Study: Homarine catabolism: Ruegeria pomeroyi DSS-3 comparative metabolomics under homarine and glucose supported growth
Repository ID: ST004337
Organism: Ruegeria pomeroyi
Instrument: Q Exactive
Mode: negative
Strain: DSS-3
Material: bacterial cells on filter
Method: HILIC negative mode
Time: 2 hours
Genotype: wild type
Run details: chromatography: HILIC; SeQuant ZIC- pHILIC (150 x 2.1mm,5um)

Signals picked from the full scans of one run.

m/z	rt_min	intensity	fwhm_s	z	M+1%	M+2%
123.8287	23.41	4.3e4	18	-	-	-
262.9076	23.42	1.2e5	45	-	-	-
154.9589	23.44	7.1e4	72	-	-	-
255.1000	23.44	7.0e4	21	-	-	-
169.0248	23.44	6.6e4	7	-	-	-
61.0271	23.44	5.9e4	8	-	-	-
258.0999	23.44	4.1e4	9	-	-	-
164.9386	23.45	6.1e4	33	-	-	-
219.0520	23.47	6.0e4	9	-	-	-
126.0298	23.48	2.4e5	24	-	-	-
85.0395	23.48	1.9e5	28	-	-	-
124.0223	23.48	3.9e4	10	-	-	-
228.0697	23.48	3.7e4	8	-	-	-
61.0173	23.50	2.8e5	6	-	-	-
184.0622	23.50	1.2e5	61	-	-	-
233.0679	23.50	7.9e4	25	-	-	-
248.0791	23.50	6.0e4	11	-	-	-
165.0493	23.50	4.2e4	9	-	-	-
61.0167	23.52	3.5e5	7	-	-	-
241.0842	23.52	6.2e4	5	-	-	-
240.0890	23.52	6.1e4	13	-	-	-
120.0319	23.52	4.6e4	9	-	-	-
243.1000	23.52	4.4e4	11	-	-	-
173.9567	23.53	6.0e4	24	-	-	-
160.9093	23.53	5.1e4	25	-	-	-
195.0883	23.53	4.7e4	10	-	-	-
157.9085	23.53	4.6e4	6	-	-	-
156.0559	23.55	9.6e4	57	-	-	-
170.0465	23.55	5.3e4	30	-	-	-
84.0206	23.55	4.9e4	14	-	-	-
94.0286	23.56	3.4e5	40	-	-	-
124.0030	23.56	6.3e4	9	-	-	-
85.0031	23.58	2.6e5	16	-	-	-
96.0315	23.58	8.2e4	8	-	-	-
259.0952	23.58	5.6e4	9	-	-	-
215.0935	23.58	4.6e4	12	-	-	-
225.0627	23.58	4.3e4	10	-	-	-
138.0380	23.60	6.0e4	15	-	-	-
200.0937	23.60	6.0e4	22	-	-	-
254.9191	23.60	5.9e4	9	-	-	-
204.0772	23.60	5.8e4	7	-	-	-
145.0398	23.60	5.2e4	9	-	-	-
134.0444	23.60	4.7e4	7	-	-	-
225.0890	23.60	4.5e4	8	-	-	-
146.0544	23.61	9.8e4	55	-	-	-
158.9080	23.61	6.1e4	11	-	-	-
173.0562	23.61	4.1e4	11	-	-	-
157.0113	23.63	6.6e4	5	-	-	-
196.9351	23.63	6.3e4	22	-	-	-
221.1043	23.63	3.9e4	11	-	-	-
112.0029	23.64	2.2e5	22	-	-	-
219.0520	23.64	5.5e4	6	-	-	-
120.0274	23.64	4.3e4	11	-	-	-
80.0128	23.66	6.5e4	11	-	-	-
204.0522	23.69	5.8e4	12	-	-	-
172.0621	23.71	1.9e5	92	-	-	-
66.0167	23.71	9.4e4	31	-	-	-
174.0778	23.71	8.3e4	90	-	-	-
137.0710	23.71	6.5e4	6	-	-	-
97.0113	23.71	5.8e4	11	-	-	-
237.0627	23.71	4.6e4	11	-	-	-
250.9477	23.72	1.1e5	66	-	-	-
201.0414	23.72	8.5e4	11	-	-	-
229.0842	23.72	8.2e4	26	-	-	-
80.0125	23.72	7.4e4	8	-	-	-
169.0512	23.72	6.3e4	20	-	-	-
131.0451	23.72	5.7e4	6	-	-	-
61.0178	23.74	1.3e5	7	-	-	-
145.0398	23.74	8.3e4	13	-	-	-
132.0386	23.74	5.0e4	7	-	-	-
176.0822	23.76	9.4e4	75	-	-	-
151.0697	23.76	8.5e4	37	-	-	-
87.0269	23.76	7.5e4	10	-	-	-
80.0004	23.76	6.6e4	10	-	-	-
227.0573	23.76	6.5e4	14	-	-	-
250.0947	23.76	6.5e4	9	-	-	-
77.0132	23.76	6.5e4	12	-	-	-
146.0459	23.76	5.7e4	21	-	-	-
211.0833	23.76	5.5e4	8	-	-	-
196.0359	23.76	5.3e4	5	-	-	-
190.0809	23.76	5.1e4	14	-	-	-
92.0323	23.77	1.9e5	67	-	-	-
230.0681	23.77	1.2e5	41	-	-	-
80.0242	23.77	9.8e4	23	-	-	-
164.0570	23.77	8.8e4	27	-	-	-
117.0294	23.77	8.7e4	9	-	-	-
241.0842	23.77	8.4e4	13	-	-	-
136.0394	23.77	7.7e4	44	-	-	-
222.0628	23.79	4.1e4	9	-	-	-
61.0007	23.80	3.0e5	18	-	-	-
190.0617	23.80	2.2e5	78	-	-	-
172.9697	23.80	1.1e5	36	-	-	-
256.0842	23.80	6.1e4	9	-	-	-
181.0612	23.80	6.1e4	5	-	-	-
183.0670	23.80	5.7e4	15	-	-	-
157.0512	23.82	3.9e5	122	-	-	-
132.0193	23.82	2.3e5	31	-	-	-
108.0556	23.82	2.0e5	82	-	-	-
191.0933	23.82	1.1e5	55	-	-	-
161.0825	23.82	1.1e5	10	-	-	-
164.0651	23.82	8.8e4	21	-	-	-
123.0665	23.82	8.2e4	19	-	-	-
216.0524	23.82	6.0e4	16	-	-	-
98.0429	23.82	5.2e4	19	-	-	-
248.0789	23.83	1.1e5	26	-	-	-
246.0996	23.83	9.6e4	49	-	-	-
166.0536	23.83	8.5e4	25	-	-	-
256.8905	23.83	7.8e4	28	-	-	-
278.0897	23.83	7.5e4	18	-	-	-
274.0950	23.83	7.4e4	8	-	-	-
163.0699	23.83	7.2e4	11	-	-	-
120.0319	23.83	7.1e4	26	-	-	-
175.0255	23.83	5.7e4	9	-	-	-
61.0256	23.85	7.2e4	7	-	-	-
61.0368	23.85	6.9e4	8	-	-	-
84.9895	23.85	6.7e4	18	-	-	-
89.0133	23.87	2.5e5	46	-	-	-
158.0463	23.87	1.3e5	25	-	-	-
121.0283	23.87	1.2e5	13	-	-	-
234.0995	23.87	1.1e5	26	-	-	-
328.9253	23.87	1.0e5	15	-	-	-
119.0604	23.87	9.7e4	75	-	-	-
80.0128	23.87	8.4e4	10	-	-	-
202.0618	23.87	6.3e4	9	-	-	-
124.9982	23.87	5.6e4	6	-	-	-
158.0716	23.87	5.6e4	12	-	-	-
174.0666	23.88	2.5e5	14	-	-	-
125.0458	23.88	1.0e5	16	-	-	-
260.0792	23.88	8.2e4	18	-	-	-
406.9024	23.88	7.6e4	7	-	-	-
208.0837	23.88	5.6e4	8	-	-	-
66.0337	23.88	5.4e4	11	-	-	-
82.0480	23.90	6.4e4	19	-	-	-
228.0888	23.91	1.2e5	113	-	-	-
195.0883	23.91	9.6e4	18	-	-	-
226.0732	23.91	9.3e4	66	-	-	-
134.0237	23.91	5.9e4	12	-	-	-
61.1154	23.93	2.1e5	14	-	-	-
161.0349	23.93	9.0e4	55	-	-	-
115.0289	23.94	1.0e5	12	-	-	-
137.0711	23.94	7.4e4	10	-	-	-
215.0683	23.94	6.3e4	13	-	-	-
112.0393	23.96	3.7e5	29	-	-	-
133.0591	23.96	1.6e5	47	-	-	-
106.0161	23.96	1.5e5	22	-	-	-
121.0284	23.96	1.2e5	11	-	-	-
239.0785	23.96	1.0e5	16	-	-	-
114.0549	23.96	1.0e5	11	-	-	-
211.0832	23.96	7.7e4	9	-	-	-
210.0781	23.96	5.4e4	14	-	-	-
70.0287	23.96	4.8e4	6	-	-	-
204.0887	23.98	1.4e5	24	-	-	-
162.0412	23.98	1.0e5	11	-	-	-
84.0443	23.98	9.3e4	63	-	-	-
231.0884	23.98	8.1e4	13	-	-	-
122.0713	23.98	7.2e4	23	-	-	-
223.0469	23.98	6.1e4	8	-	-	-
218.0567	23.98	4.6e4	12	-	-	-
63.9995	23.99	8.4e4	17	-	-	-
155.0090	23.99	7.2e4	10	-	-	-
247.0837	23.99	7.2e4	13	-	-	-
64.0181	23.99	6.5e4	5	-	-	-
259.0951	23.99	5.5e4	10	-	-	-
196.9350	24.01	6.0e4	6	-	-	-
187.0620	24.02	4.3e5	101	-	-	-
123.0301	24.02	2.6e5	25	-	-	-
137.0540	24.02	2.4e5	75	-	-	-
122.0237	24.02	2.0e5	64	-	-	-
93.0446	24.02	1.4e5	22	-	-	-
256.8906	24.02	9.7e4	9	-	-	-
178.0728	24.02	9.3e4	50	-	-	-
229.0729	24.02	9.2e4	20	-	-	-
103.0290	24.02	8.6e4	5	-	-	-
145.0398	24.02	8.5e4	13	-	-	-
179.0650	24.02	5.8e4	9	-	-	-
173.0462	24.04	4.2e5	105	-	-	-
151.0616	24.04	3.0e5	20	-	-	-
118.0036	24.04	1.2e5	25	-	-	-
219.0520	24.04	1.0e5	19	-	-	-
262.0945	24.04	9.0e4	7	-	-	-
191.0934	24.04	8.8e4	11	-	-	-
204.0774	24.04	8.3e4	24	-	-	-
144.0408	24.04	5.4e4	8	-	-	-
164.9386	24.06	6.8e4	9	-	-	-
119.0433	24.06	6.2e4	8	-	-	-
293.1758	24.06	5.9e4	6	-	-	-
166.9566	24.06	4.8e4	4	-	-	-
61.0166	24.07	2.6e5	14	-	-	-
78.9578	24.07	1.2e5	86	-	-	-
61.0088	24.07	9.7e4	27	-	-	-
228.0697	24.07	6.9e4	17	-	-	-
94.0399	24.09	1.7e5	41	-	-	-
204.0523	24.09	1.0e5	30	-	-	-
222.0630	24.09	6.4e4	9	-	-	-
171.0305	24.09	6.0e4	10	-	-	-
262.9077	24.10	8.3e4	18	-	-	-
139.0333	24.12	6.2e4	7	-	-	-
84.0206	24.13	9.6e4	34	-	-	-
115.0219	24.13	6.3e4	21	-	-	-
137.0458	24.15	4.1e5	41	-	-	-
116.0342	24.15	3.7e5	43	-	-	-
141.0660	24.15	2.1e5	37	-	-	-
124.0393	24.15	1.9e5	74	-	-	-
153.0490	24.15	1.3e5	64	-	-	-
90.0184	24.15	1.3e5	15	-	-	-
194.0678	24.15	8.5e4	9	-	-	-
156.0559	24.15	7.2e4	12	-	-	-
201.0413	24.15	7.2e4	13	-	-	-
159.0304	24.16	1.9e5	31	-	-	-
121.0283	24.16	1.2e5	5	-	-	-
106.0159	24.16	1.2e5	4	-	-	-
135.0554	24.18	3.3e5	92	-	-	-
167.0567	24.18	2.5e5	46	-	-	-
123.0301	24.18	2.1e5	23	-	-	-
96.0555	24.18	2.1e5	118	-	-	-
80.0130	24.18	1.5e5	56	-	-	-
222.0519	24.18	9.3e4	10	-	-	-
165.0661	24.18	9.3e4	49	-	-	-
196.0359	24.18	9.0e4	9	-	-	-
203.0934	24.18	8.9e4	14	-	-	-
260.0790	24.18	8.8e4	14	-	-	-
64.0181	24.18	8.2e4	5	-	-	-
61.0032	24.18	7.3e4	8	-	-	-
234.0631	24.18	6.8e4	21	-	-	-
162.0301	24.20	3.9e5	76	-	-	-
167.0455	24.20	3.4e5	72	-	-	-
61.0168	24.20	2.8e5	11	-	-	-
209.0677	24.20	2.5e5	53	-	-	-
112.0505	24.20	2.0e5	78	-	-	-
207.0520	24.20	1.8e5	72	-	-	-
219.0884	24.20	1.5e5	45	-	-	-
139.0615	24.20	1.2e5	32	-	-	-
162.0777	24.20	1.2e5	89	-	-	-
237.0628	24.20	1.1e5	50	-	-	-
63.9612	24.20	1.0e5	12	-	-	-
152.0094	24.20	6.4e4	7	-	-	-
247.0837	24.21	6.7e4	9	-	-	-
169.0512	24.23	9.2e4	9	-	-	-
226.8653	24.23	9.2e4	48	-	-	-
121.0590	24.23	6.0e4	23	-	-	-
157.0611	24.24	1.8e5	41	-	-	-
151.0334	24.24	8.5e4	16	-	-	-
228.0697	24.24	7.3e4	10	-	-	-
231.0886	24.24	6.2e4	6	-	-	-
108.0273	24.26	1.9e5	54	-	-	-
206.0567	24.26	1.5e5	52	-	-	-
185.0563	24.26	1.1e5	52	-	-	-
98.0429	24.26	9.2e4	37	-	-	-
166.0536	24.26	8.8e4	12	-	-	-
82.9598	24.26	8.6e4	17	-	-	-
202.0618	24.26	8.0e4	15	-	-	-
256.8907	24.26	6.7e4	10	-	-	-
162.0413	24.26	6.2e4	8	-	-	-
123.8295	24.26	5.9e4	7	-	-	-
282.0846	24.26	5.4e4	10	-	-	-
225.0626	24.27	9.7e4	28	-	-	-
64.0181	24.27	8.8e4	11	-	-	-
262.9076	24.27	7.2e4	23	-	-	-
230.1044	24.27	5.0e4	8	-	-	-
250.9476	24.29	7.9e4	17	-	-	-
74.0190	24.30	6.0e4	7	-	-	-
121.0284	24.32	1.1e5	9	-	-	-
208.0724	24.33	1.3e5	61	-	-	-
106.0160	24.33	1.3e5	8	-	-	-
214.0805	24.33	9.5e4	25	-	-	-
164.0570	24.33	7.5e4	25	-	-	-
123.0077	24.33	7.0e4	12	-	-	-
120.0318	24.33	6.7e4	15	-	-	-
164.9386	24.33	5.0e4	5	-	-	-
122.9665	24.35	5.3e4	16	-	-	-
226.0480	24.35	5.3e4	8	-	-	-
137.0710	24.35	5.3e4	8	-	-	-
152.0345	24.37	9.3e4	51	-	-	-
177.0412	24.38	3.1e5	82	-	-	-
79.0290	24.38	2.6e5	77	-	-	-
144.0293	24.38	2.5e5	30	-	-	-
165.0298	24.38	2.3e5	51	-	-	-
158.0460	24.38	1.2e5	16	-	-	-
105.0181	24.38	8.4e4	32	-	-	-
89.0133	24.40	3.2e5	58	-	-	-
220.0838	24.40	1.4e5	82	-	-	-
191.0933	24.40	1.0e5	44	-	-	-
126.0550	24.40	6.9e4	15	-	-	-
160.0247	24.40	4.8e4	9	-	-	-
117.0295	24.41	1.4e5	51	-	-	-
176.0652	24.41	1.0e5	66	-	-	-
103.0290	24.41	8.2e4	8	-	-	-
140.0537	24.41	7.6e4	19	-	-	-
204.0412	24.41	5.9e4	7	-	-	-
234.0631	24.41	5.3e4	6	-	-	-
147.0554	24.43	1.3e5	37	-	-	-
121.0285	24.43	1.2e5	14	-	-	-
155.0090	24.43	1.1e5	21	-	-	-
226.8615	24.45	1.0e5	24	-	-	-
61.0264	24.45	6.1e4	6	-	-	-
61.0007	24.46	2.9e5	40	-	-	-
67.0007	24.46	9.0e4	35	-	-	-
78.9578	24.46	6.2e4	7	-	-	-
63.9612	24.46	5.8e4	7	-	-	-
294.0849	24.48	6.9e4	8	-	-	-
264.0740	24.48	6.3e4	16	-	-	-
61.0166	24.49	2.4e5	5	-	-	-
181.0361	24.49	8.3e4	29	-	-	-
61.0031	24.49	8.3e4	11	-	-	-
82.9598	24.49	7.9e4	18	-	-	-
215.0571	24.49	6.7e4	15	-	-	-
205.0727	24.51	3.7e5	85	-	-	-
100.9844	24.51	2.1e5	148	-	-	-
189.0412	24.51	1.9e5	82	-	-	-
102.0549	24.51	1.8e5	84	-	-	-
178.0251	24.51	1.3e5	75	-	-	-
151.0697	24.51	8.3e4	38	-	-	-
129.0659	24.51	7.4e4	20	-	-	-
115.0219	24.51	7.4e4	22	-	-	-
192.0524	24.51	7.2e4	8	-	-	-
100.0140	24.51	7.0e4	8	-	-	-
156.0406	24.52	3.0e5	74	-	-	-
202.0729	24.52	2.9e5	92	-	-	-
123.0301	24.52	2.6e5	29	-	-	-
192.0410	24.52	2.2e5	33	-	-	-
196.0723	24.52	1.6e5	67	-	-	-
83.0319	24.52	1.5e5	56	-	-	-
204.0523	24.52	1.1e5	23	-	-	-
234.0994	24.52	9.0e4	12	-	-	-
198.0779	24.52	7.5e4	12	-	-	-
205.0361	24.52	6.9e4	6	-	-	-
136.0394	24.52	6.8e4	18	-	-	-
203.0934	24.52	6.5e4	9	-	-	-
250.9479	24.52	5.9e4	6	-	-	-
258.0995	24.52	5.3e4	7	-	-	-
170.0564	24.54	3.2e5	74	-	-	-
169.0611	24.54	1.5e5	31	-	-	-
99.0552	24.54	1.5e5	45	-	-	-
251.0787	24.54	8.8e4	29	-	-	-
125.0539	24.54	7.0e4	29	-	-	-
123.8292	24.54	5.5e4	7	-	-	-
184.0621	24.54	5.1e4	10	-	-	-
165.0492	24.56	1.3e5	23	-	-	-
139.0333	24.56	8.9e4	16	-	-	-
125.0458	24.56	8.9e4	52	-	-	-
68.9970	24.56	8.3e4	52	-	-	-
141.0490	24.56	8.2e4	30	-	-	-
175.0254	24.56	7.8e4	17	-	-	-
152.0822	24.56	7.3e4	11	-	-	-
226.0476	24.56	7.1e4	5	-	-	-
149.0348	24.57	4.0e5	76	-	-	-
194.0566	24.57	3.0e5	74	-	-	-
201.0414	24.57	8.9e4	17	-	-	-
137.0458	24.59	3.5e5	26	-	-	-
131.0452	24.59	1.4e5	52	-	-	-
115.0290	24.59	1.0e5	36	-	-	-
84.0207	24.59	9.5e4	23	-	-	-
231.0886	24.59	7.0e4	26	-	-	-
120.0319	24.59	6.4e4	16	-	-	-
119.0477	24.59	5.9e4	10	-	-	-
193.0726	24.60	4.2e5	87	-	-	-
266.0898	24.60	7.4e4	7	-	-	-
145.0398	24.60	7.1e4	6	-	-	-
250.0948	24.60	5.9e4	6	-	-	-
143.0354	24.62	1.2e5	26	-	-	-
190.0809	24.62	6.3e4	11	-	-	-
96.0272	24.64	1.6e5	65	-	-	-
112.0267	24.64	1.2e5	41	-	-	-
143.0089	24.64	6.9e4	21	-	-	-
192.0603	24.64	5.4e4	5	-	-	-
223.0834	24.65	1.4e5	49	-	-	-
103.0290	24.65	9.9e4	25	-	-	-
121.0284	24.65	9.1e4	10	-	-	-
61.0089	24.65	8.8e4	35	-	-	-
224.0676	24.65	8.1e4	33	-	-	-
226.8626	24.65	7.3e4	13	-	-	-
84.0272	24.67	3.5e5	77	-	-	-
146.0455	24.67	1.1e5	21	-	-	-
259.0950	24.67	6.1e4	10	-	-	-
265.0581	24.67	5.4e4	9	-	-	-
123.0383	24.68	2.2e5	79	-	-	-
200.0671	24.68	8.3e4	27	-	-	-
156.0559	24.68	7.3e4	18	-	-	-
161.0826	24.68	5.9e4	21	-	-	-
77.0133	24.70	1.1e5	61	-	-	-
101.9821	24.70	8.5e4	62	-	-	-
184.0621	24.70	6.8e4	8	-	-	-
126.0550	24.70	6.5e4	13	-	-	-
202.0618	24.70	5.8e4	9	-	-	-
124.0587	24.71	1.0e5	5	-	-	-
157.0113	24.71	7.7e4	16	-	-	-
150.0493	24.71	7.6e4	11	-	-	-
66.0337	24.71	7.6e4	14	-	-	-
204.0412	24.71	5.7e4	14	-	-	-
160.0146	24.71	5.2e4	5	-	-	-
106.0161	24.73	1.5e5	15	-	-	-
64.0181	24.73	8.3e4	21	-	-	-
131.0088	24.73	7.3e4	42	-	-	-
226.0732	24.73	6.4e4	18	-	-	-
63.9612	24.74	6.9e4	18	-	-	-
99.0440	24.74	4.2e4	6	-	-	-
180.0409	24.76	3.7e5	68	-	-	-
61.0167	24.76	2.7e5	8	-	-	-
239.0785	24.76	8.9e4	45	-	-	-
176.0651	24.76	8.8e4	9	-	-	-
